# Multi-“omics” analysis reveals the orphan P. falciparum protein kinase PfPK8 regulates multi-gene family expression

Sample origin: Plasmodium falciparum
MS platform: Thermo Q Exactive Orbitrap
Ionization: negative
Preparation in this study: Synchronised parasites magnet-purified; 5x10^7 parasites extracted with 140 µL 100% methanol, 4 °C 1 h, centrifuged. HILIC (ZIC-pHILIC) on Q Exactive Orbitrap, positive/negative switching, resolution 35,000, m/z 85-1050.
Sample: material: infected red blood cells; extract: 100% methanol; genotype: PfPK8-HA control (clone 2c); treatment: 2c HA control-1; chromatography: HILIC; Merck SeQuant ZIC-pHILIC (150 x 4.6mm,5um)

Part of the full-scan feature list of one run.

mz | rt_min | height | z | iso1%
326.110 | 14.34 | 2.1e6 | 1 | 14
102.056 | 14.35 | 1.3e6 | - | -
318.096 | 14.37 | 8.1e5 | 1 | 10
403.149 | 14.39 | 9.1e5 | 1 | 15
146.058 | 14.42 | 2.7e6 | 1 | 5
118.051 | 14.42 | 1.9e6 | 1 | 5
146.029 | 14.42 | 1.2e6 | - | -
203.067 | 14.42 | 7.5e5 | 1 | 12
824.551 | 14.42 | 6.8e5 | - | -
146.026 | 14.42 | 5.9e5 | - | -
232.047 | 14.42 | 5.3e5 | 1 | 12
598.383 | 14.43 | 9.5e5 | 1 | 35
146.046 | 14.45 | 1.3e8 | 1 | 6
102.056 | 14.45 | 2.1e6 | - | -
128.035 | 14.47 | 6.4e6 | 1 | 6
315.082 | 14.48 | 2.9e6 | - | -
293.099 | 14.48 | 1.2e6 | 1 | 12
89.024 | 14.48 | 7.3e5 | - | -
304.115 | 14.50 | 1.4e6 | 1 | 15
147.043 | 14.50 | 5.7e5 | - | -
247.094 | 14.51 | 6.5e6 | 1 | 11
423.030 | 14.51 | 7.2e5 | 1 | 18
165.019 | 14.53 | 1.3e6 | - | -
146.030 | 14.53 | 1.2e6 | - | -
300.120 | 14.56 | 6.1e5 | 1 | 14
373.209 | 14.56 | 6.0e5 | 1 | 19
306.050 | 14.59 | 1.0e6 | 1 | 10
146.031 | 14.59 | 5.5e5 | - | -
584.367 | 14.64 | 8.0e5 | 1 | 33
179.056 | 14.67 | 2.2e6 | - | -
351.070 | 14.67 | 7.0e5 | 1 | 12
171.007 | 14.69 | 7.9e6 | 1 | 4
304.044 | 14.69 | 2.0e6 | 1 | 9
89.024 | 14.69 | 1.2e6 | 1 | 4
88.040 | 14.69 | 8.2e5 | 1 | 6
287.050 | 14.69 | 8.2e5 | 1 | 7
101.024 | 14.69 | 6.3e5 | 1 | 7
161.046 | 14.69 | 5.9e5 | - | -
132.044 | 14.69 | 5.8e5 | - | -
312.094 | 14.70 | 1.3e6 | - | -
113.024 | 14.70 | 7.6e5 | 1 | 8
132.030 | 14.72 | 6.6e7 | 1 | 4
115.004 | 14.72 | 7.7e5 | - | -
606.075 | 14.73 | 2.8e6 | 1 | 21
315.097 | 14.73 | 1.7e6 | 1 | 11
96.969 | 14.75 | 6.3e6 | - | -
302.534 | 14.80 | 6.4e5 | 2 | 20
96.969 | 14.81 | 1.0e7 | - | -
426.022 | 14.81 | 2.2e6 | 1 | 15
182.059 | 14.83 | 1.1e7 | 1 | 5
117.019 | 14.83 | 7.3e6 | 1 | 5
122.985 | 14.83 | 1.1e6 | 1 | 4
244.059 | 14.84 | 2.7e7 | 1 | 7
280.036 | 14.84 | 8.5e5 | 1 | 7
152.012 | 14.84 | 7.7e5 | - | -
548.191 | 14.84 | 7.0e5 | 1 | 21
506.095 | 14.84 | 5.7e5 | 1 | 19
323.029 | 14.86 | 1.0e7 | 1 | 11
298.070 | 14.86 | 2.9e6 | 1 | 11
228.064 | 14.86 | 2.2e6 | 1 | 7
427.125 | 14.86 | 1.5e6 | 1 | 16
147.030 | 14.86 | 1.3e6 | 1 | 7
365.125 | 14.86 | 7.9e5 | 1 | 11
243.099 | 14.89 | 2.5e6 | - | -
511.194 | 14.92 | 6.2e5 | 1 | 18
328.128 | 14.95 | 3.3e6 | 1 | 11
145.062 | 14.97 | 3.9e7 | 1 | 6
261.038 | 14.97 | 8.4e6 | 1 | 8
154.062 | 14.97 | 3.7e6 | 1 | 8
127.051 | 14.97 | 1.4e6 | 1 | 6
291.131 | 14.97 | 1.2e6 | 1 | 12
128.035 | 14.97 | 8.4e5 | 1 | 5
168.043 | 15.02 | 1.6e6 | - | -
145.074 | 15.02 | 6.1e5 | - | -
145.052 | 15.02 | 5.3e5 | - | -
290.044 | 15.05 | 7.3e5 | 1 | 11
168.991 | 15.05 | 6.8e5 | - | -
334.034 | 15.06 | 1.4e6 | 1 | 12
429.058 | 15.10 | 6.2e6 | 1 | 13
211.001 | 15.10 | 8.5e5 | 1 | 7
171.041 | 15.11 | 1.3e6 | 1 | 7
189.052 | 15.11 | 7.8e5 | 1 | 7
276.989 | 15.13 | 3.7e6 | 1 | 6
229.083 | 15.16 | 1.8e7 | 1 | 10
131.046 | 15.18 | 8.0e6 | 1 | 5
145.014 | 15.19 | 2.3e7 | 1 | 6
347.040 | 15.19 | 4.2e6 | 1 | 12
101.024 | 15.19 | 3.4e6 | 1 | 5
487.100 | 15.19 | 2.3e6 | 1 | 19
113.036 | 15.19 | 5.4e5 | 1 | 7
428.026 | 15.21 | 6.7e5 | - | -
483.185 | 15.24 | 2.0e6 | 1 | 25
203.068 | 15.25 | 1.4e6 | 1 | 9
242.151 | 15.32 | 1.6e6 | 1 | 12
229.012 | 15.34 | 2.3e6 | 1 | 6
514.326 | 15.34 | 8.3e5 | 1 | 29
219.062 | 15.42 | 6.2e5 | 1 | 7
246.073 | 15.43 | 5.3e5 | 1 | 9
216.929 | 15.45 | 5.5e5 | - | -
326.989 | 15.46 | 1.2e6 | 1 | 6
314.906 | 15.46 | 6.9e5 | - | -
412.884 | 15.48 | 9.9e5 | - | -
512.823 | 15.55 | 1.7e6 | 1 | 7
414.846 | 15.55 | 1.0e6 | - | -
214.049 | 15.55 | 9.0e5 | - | -
610.800 | 15.55 | 8.3e5 | 1 | 5
782.809 | 15.56 | 7.8e5 | - | -
194.928 | 15.58 | 1.5e6 | - | -
158.925 | 15.58 | 7.7e5 | - | -
176.920 | 15.58 | 5.5e5 | - | -
292.924 | 15.59 | 3.6e7 | 1 | 1
96.976 | 15.59 | 2.3e6 | - | -
322.045 | 15.59 | 1.4e6 | 1 | 12
96.964 | 15.59 | 1.4e6 | - | -
96.961 | 15.59 | 1.3e6 | - | -
415.035 | 15.59 | 1.0e6 | 1 | 14
133.025 | 15.59 | 7.5e5 | - | -
96.980 | 15.59 | 5.3e5 | - | -
194.947 | 15.61 | 7.2e7 | 1 | 0
176.936 | 15.61 | 2.7e7 | - | -
420.022 | 15.61 | 5.9e5 | - | -
96.969 | 15.63 | 8.3e7 | - | -
390.900 | 15.63 | 1.1e7 | 1 | 1
488.877 | 15.63 | 4.8e6 | 1 | 1
317.058 | 15.63 | 3.0e6 | 1 | 11
586.854 | 15.63 | 2.5e6 | - | -
684.831 | 15.63 | 1.3e6 | - | -
230.991 | 15.63 | 1.3e6 | 1 | 5
158.025 | 15.63 | 7.0e5 | - | -
133.014 | 15.64 | 3.4e7 | 1 | 5
115.004 | 15.64 | 2.1e6 | 1 | 6
194.971 | 15.64 | 7.5e5 | - | -
98.974 | 15.64 | 7.4e5 | - | -
96.976 | 15.66 | 1.6e6 | - | -
104.035 | 15.67 | 8.6e5 | - | -
133.025 | 15.69 | 6.1e5 | - | -
727.874 | 15.71 | 7.7e5 | 1 | 10
531.920 | 15.72 | 1.6e6 | - | -
629.897 | 15.72 | 1.0e6 | - | -
259.023 | 15.72 | 6.4e5 | - | -
433.943 | 15.74 | 1.1e6 | 1 | 3
868.893 | 15.74 | 5.8e5 | 1 | 10
672.939 | 15.75 | 1.0e6 | - | -
770.916 | 15.75 | 9.7e5 | 1 | 11
140.012 | 15.77 | 1.9e7 | 1 | 2
237.989 | 15.77 | 5.6e6 | 1 | 3
911.935 | 15.77 | 5.3e5 | 1 | 12
335.966 | 15.80 | 1.1e6 | - | -
281.031 | 15.80 | 1.0e6 | 1 | 4
813.958 | 15.80 | 6.7e5 | 1 | 11
574.962 | 15.80 | 6.0e5 | - | -
715.981 | 15.82 | 5.5e5 | 1 | 14
565.048 | 15.98 | 7.5e6 | 1 | 19
289.033 | 15.98 | 1.6e6 | 1 | 7
387.010 | 15.98 | 8.6e5 | 1 | 10
505.989 | 16.07 | 6.7e5 | - | -
445.053 | 16.13 | 6.8e6 | 1 | 13
402.995 | 16.13 | 1.5e6 | 1 | 10
281.979 | 16.14 | 6.6e5 | 1 | 4
184.002 | 16.16 | 2.2e6 | 1 | 4
239.017 | 16.16 | 1.8e6 | 1 | 7
387.118 | 16.26 | 2.9e6 | 1 | 14
189.052 | 16.28 | 2.6e6 | 1 | 7
260.125 | 16.33 | 7.6e5 | 1 | 12
175.036 | 16.34 | 4.1e6 | 1 | 5
132.030 | 16.34 | 1.5e6 | 1 | 4
362.051 | 16.43 | 2.9e6 | 1 | 12
742.069 | 16.48 | 1.0e6 | 1 | 27
357.000 | 16.55 | 6.1e5 | 1 | 8
259.023 | 16.57 | 2.4e6 | 1 | 7
372.141 | 16.57 | 9.8e5 | 1 | 17
184.986 | 16.62 | 1.6e6 | 1 | 4
241.012 | 16.68 | 1.0e6 | 1 | 7
202.120 | 16.72 | 5.3e5 | 1 | 9
96.970 | 16.75 | 2.5e6 | - | -
425.081 | 16.79 | 1.5e6 | 1 | 18
338.067 | 16.79 | 1.0e6 | 1 | 12
96.960 | 16.79 | 7.1e5 | - | -
179.056 | 16.94 | 2.1e6 | 1 | 7
775.466 | 16.94 | 5.3e5 | 1 | 45
259.023 | 16.97 | 2.9e6 | 1 | 7
549.297 | 16.97 | 1.2e6 | - | -
356.989 | 16.99 | 8.2e5 | 1 | 7
261.073 | 17.02 | 1.0e6 | 1 | 10
247.057 | 17.04 | 2.3e6 | 1 | 9
96.960 | 17.06 | 2.4e6 | - | -
611.145 | 17.12 | 4.0e6 | 1 | 27
709.116 | 17.12 | 1.0e6 | 1 | 30
166.975 | 17.19 | 5.9e5 | 1 | 5
96.960 | 17.43 | 6.6e6 | - | -
194.937 | 17.44 | 7.3e5 | - | -
96.960 | 17.49 | 8.8e6 | - | -
194.928 | 17.51 | 1.4e7 | - | -
196.923 | 17.51 | 1.2e6 | - | -
314.878 | 17.51 | 5.3e5 | - | -
216.909 | 17.53 | 2.2e6 | - | -
96.969 | 17.59 | 1.2e6 | - | -
191.020 | 17.71 | 1.1e7 | 1 | 7
354.062 | 17.73 | 7.7e5 | 1 | 14
96.969 | 17.74 | 1.4e6 | - | -
604.070 | 17.83 | 8.6e5 | 1 | 19
96.969 | 17.91 | 1.3e6 | - | -
462.067 | 17.91 | 5.6e5 | 1 | 17
96.960 | 17.96 | 1.4e6 | - | -
96.969 | 18.03 | 1.3e6 | - | -
422.088 | 18.10 | 8.0e5 | 1 | 17
96.970 | 18.17 | 1.2e6 | - | -
320.978 | 18.35 | 5.7e5 | 1 | 8
96.970 | 18.80 | 1.1e6 | - | -
96.969 | 19.09 | 9.8e5 | - | -
96.969 | 19.17 | 9.4e5 | - | -
514.326 | 19.50 | 6.4e5 | 1 | 26
96.969 | 19.52 | 8.7e5 | - | -
96.970 | 19.59 | 9.1e5 | - | -
513.330 | 19.67 | 6.2e5 | - | -
451.329 | 19.68 | 1.2e6 | 1 | 30
225.161 | 19.70 | 7.0e5 | 1 | 14
96.960 | 19.77 | 5.9e5 | - | -
96.960 | 20.01 | 6.2e5 | - | -
112.986 | 20.03 | 9.1e6 | - | -
96.960 | 20.23 | 6.1e5 | - | -
96.960 | 20.36 | 5.8e5 | - | -
96.970 | 20.45 | 7.5e5 | - | -
96.969 | 20.55 | 7.3e5 | - | -
96.960 | 20.61 | 5.6e5 | - | -
96.960 | 20.71 | 5.5e5 | - | -
96.970 | 20.75 | 7.1e5 | - | -
96.960 | 20.97 | 5.7e5 | - | -
307.151 | 21.17 | 1.1e6 | - | -
96.960 | 21.17 | 6.1e5 | - | -
96.970 | 21.51 | 6.0e5 | - | -
96.969 | 22.65 | 5.3e5 | - | -
112.986 | 22.68 | 1.0e7 | - | -
145.098 | 22.68 | 4.4e6 | 1 | 7
195.086 | 23.58 | 6.0e5 | - | -
112.986 | 23.61 | 1.1e7 | 1 | 2
173.104 | 23.66 | 1.2e7 | 1 | 7
347.216 | 23.66 | 9.2e5 | 1 | 17
369.200 | 23.66 | 5.4e5 | 1 | 14
521.328 | 23.68 | 7.2e5 | 1 | 25
131.083 | 23.69 | 8.6e5 | 1 | 6
112.986 | 25.99 | 1.2e7 | 1 | 2
100.992 | 26.10 | 7.4e5 | - | -
122.976 | 26.10 | 7.0e5 | - | -
228.941 | 26.14 | 6.3e5 | - | -
100.986 | 26.17 | 3.7e7 | - | -
378.886 | 26.17 | 2.6e6 | - | -
440.886 | 26.17 | 1.0e6 | - | -
246.942 | 26.17 | 7.7e5 | - | -
122.978 | 26.17 | 6.0e5 | - | -
122.956 | 26.17 | 5.9e5 | - | -
250.940 | 26.17 | 5.4e5 | - | -
89.024 | 26.17 | 5.4e5 | - | -
188.957 | 26.19 | 8.8e5 | - | -
140.978 | 26.20 | 9.9e6 | - | -
256.927 | 26.20 | 1.9e6 | - | -
401.370 | 26.20 | 1.6e6 | - | -
362.892 | 26.20 | 1.0e6 | - | -
296.922 | 26.20 | 9.2e5 | - | -
760.751 | 26.20 | 5.6e5 | - | -
652.789 | 26.20 | 5.5e5 | - | -
188.939 | 26.22 | 6.3e7 | 1 | 3
122.968 | 26.22 | 4.3e7 | 1 | 1
334.896 | 26.22 | 3.6e7 | 1 | 5
347.886 | 26.22 | 1.9e7 | 1 | 6
206.950 | 26.22 | 1.6e7 | 1 | 3
184.968 | 26.22 | 1.5e7 | 1 | 3
440.861 | 26.22 | 1.4e7 | 1 | 5
506.832 | 26.22 | 1.1e7 | 1 | 7
150.963 | 26.22 | 3.1e6 | - | -
168.973 | 26.22 | 1.9e6 | - | -
453.850 | 26.22 | 1.5e6 | - | -
738.759 | 26.22 | 1.4e6 | - | -
356.904 | 26.22 | 1.2e6 | - | -
844.724 | 26.22 | 8.2e5 | - | -
152.978 | 26.22 | 5.7e5 | - | -
767.416 | 26.22 | 5.3e5 | - | -
228.932 | 26.23 | 5.5e7 | 1 | 3
400.868 | 26.23 | 4.7e7 | 1 | 5
294.904 | 26.23 | 4.1e7 | 1 | 4
166.957 | 26.23 | 2.0e7 | 1 | 3
162.960 | 26.23 | 1.9e7 | - | -
367.882 | 26.23 | 1.6e7 | 1 | 5
612.797 | 26.23 | 1.1e7 | 1 | 10
312.914 | 26.23 | 9.0e6 | 1 | 5
824.726 | 26.23 | 7.1e6 | 1 | 11
268.925 | 26.23 | 6.2e6 | - | -
546.825 | 26.23 | 4.5e6 | - | -
190.955 | 26.23 | 3.7e6 | - | -
930.690 | 26.23 | 3.4e6 | 1 | 13
484.850 | 26.23 | 3.4e6 | - | -
718.761 | 26.23 | 3.0e6 | 1 | 12
348.388 | 26.23 | 1.7e6 | 2 | 70
368.384 | 26.23 | 1.3e6 | 2 | 65
1014.672 | 26.23 | 1.1e6 | - | -
96.988 | 26.23 | 1.1e6 | - | -
683.440 | 26.23 | 1.0e6 | - | -
771.743 | 26.23 | 1.0e6 | - | -
1036.655 | 26.23 | 1.0e6 | - | -
908.707 | 26.23 | 9.7e5 | - | -
802.741 | 26.23 | 8.5e5 | - | -
877.707 | 26.23 | 8.4e5 | - | -
100.978 | 26.23 | 8.1e5 | - | -
897.706 | 26.23 | 8.0e5 | - | -
601.806 | 26.23 | 7.9e5 | - | -
389.877 | 26.23 | 7.4e5 | - | -
732.094 | 26.23 | 6.6e5 | - | -
100.994 | 26.23 | 5.3e5 | - | -
144.976 | 26.25 | 1.7e7 | 1 | 2
272.922 | 26.25 | 3.7e6 | 1 | 3
559.815 | 26.25 | 2.5e6 | 1 | 10
314.900 | 26.25 | 2.4e6 | - | -
579.811 | 26.25 | 2.4e6 | 1 | 6
665.779 | 26.25 | 2.0e6 | 1 | 14
632.794 | 26.25 | 1.8e6 | - | -
685.776 | 26.25 | 1.7e6 | - | -
791.742 | 26.25 | 1.0e6 | - | -
590.815 | 26.25 | 8.0e5 | - | -
696.775 | 26.25 | 6.1e5 | - | -
462.869 | 26.25 | 5.5e5 | - | -
526.830 | 26.27 | 9.4e5 | - | -
295.405 | 26.28 | 9.0e5 | - | -
654.788 | 26.28 | 8.8e5 | - | -
100.992 | 26.28 | 6.8e5 | - | -
400.925 | 26.28 | 5.6e5 | - | -
228.955 | 26.30 | 1.2e6 | - | -
122.978 | 26.30 | 7.3e5 | - | -
294.939 | 26.30 | 6.0e5 | - | -
122.960 | 26.30 | 5.7e5 | - | -
204.913 | 26.66 | 6.2e5 | 1 | 3
220.887 | 26.84 | 8.8e5 | - | -
216.916 | 26.92 | 1.3e6 | - | -
298.862 | 26.92 | 1.2e6 | - | -
338.816 | 26.92 | 8.1e5 | 1 | 6
398.818 | 26.92 | 6.6e5 | 1 | 8
260.906 | 26.94 | 1.3e6 | 1 | 4
430.740 | 26.94 | 6.3e5 | 1 | 6
116.960 | 26.96 | 2.3e7 | 1 | 1
160.949 | 26.96 | 1.4e7 | 1 | 2
236.861 | 26.96 | 1.1e7 | 1 | 3
198.905 | 26.96 | 4.8e6 | 1 | 3
154.916 | 26.96 | 4.7e6 | 1 | 1
336.818 | 26.96 | 2.8e6 | - | -
292.828 | 26.96 | 1.7e6 | 1 | 4
374.773 | 26.96 | 1.4e6 | 1 | 3
436.774 | 26.96 | 1.3e6 | 1 | 7
100.965 | 26.96 | 1.1e6 | - | -
144.955 | 26.97 | 5.7e5 | - | -
293.176 | 27.87 | 2.9e6 | 1 | 18
171.139 | 27.92 | 5.7e5 | - | -
112.986 | 28.00 | 1.8e7 | - | -
94.980 | 28.00 | 1.2e6 | - | -
166.054 | 28.04 | 1.0e6 | 1 | 6
112.986 | 28.12 | 2.2e7 | - | -
112.994 | 28.18 | 5.9e5 | - | -
213.161 | 28.28 | 3.7e6 | 1 | 14
515.330 | 28.28 | 2.3e6 | 1 | 16
277.145 | 28.28 | 8.4e5 | - | -
786.529 | 28.28 | 6.3e5 | 1 | 47
112.986 | 28.29 | 2.6e7 | 1 | 3
283.264 | 28.29 | 6.6e6 | 1 | 22
788.545 | 28.29 | 4.0e6 | 1 | 42
863.566 | 28.29 | 3.0e6 | 1 | 49
835.535 | 28.29 | 8.0e5 | 1 | 64
143.083 | 28.29 | 7.5e5 | - | -
861.550 | 28.29 | 7.0e5 | 1 | 56
227.178 | 28.31 | 9.9e5 | 1 | 12
255.205 | 28.31 | 7.1e5 | - | -
400.254 | 28.32 | 9.8e5 | 1 | 16
716.524 | 28.34 | 3.7e6 | - | -
227.225 | 28.35 | 9.8e5 | - | -
255.261 | 28.35 | 7.1e5 | - | -
367.224 | 28.38 | 7.7e5 | - | -
207.012 | 28.40 | 5.8e5 | - | -
451.329 | 28.41 | 2.7e7 | 1 | 26
739.498 | 28.41 | 1.4e7 | 1 | 47
513.330 | 28.41 | 1.4e7 | - | -
225.161 | 28.41 | 1.0e7 | 1 | 14
514.327 | 28.41 | 8.7e6 | - | -
399.250 | 28.41 | 4.0e6 | - | -
325.184 | 28.41 | 2.1e6 | 1 | 22
745.559 | 28.41 | 1.6e6 | - | -
717.530 | 28.41 | 1.5e6 | - | -
489.304 | 28.41 | 9.8e5 | 1 | 28
255.205 | 28.41 | 8.1e5 | - | -
467.324 | 28.41 | 7.1e5 | - | -
241.156 | 28.43 | 1.6e6 | - | -
227.232 | 28.43 | 9.0e5 | - | -
742.545 | 28.43 | 8.3e5 | - | -
255.233 | 28.49 | 4.9e7 | 1 | 19
114.936 | 28.49 | 4.3e6 | - | -
279.233 | 28.49 | 2.6e6 | 1 | 22
227.178 | 28.49 | 1.3e6 | 1 | 17
269.249 | 28.49 | 6.7e5 | - | -
199.170 | 28.50 | 5.2e6 | 1 | 15
311.169 | 28.50 | 2.7e6 | 1 | 23
241.218 | 28.50 | 1.2e6 | 1 | 17
453.335 | 28.50 | 1.2e6 | 1 | 15
677.497 | 28.52 | 1.6e7 | 1 | 44
487.306 | 28.52 | 3.0e6 | 1 | 30
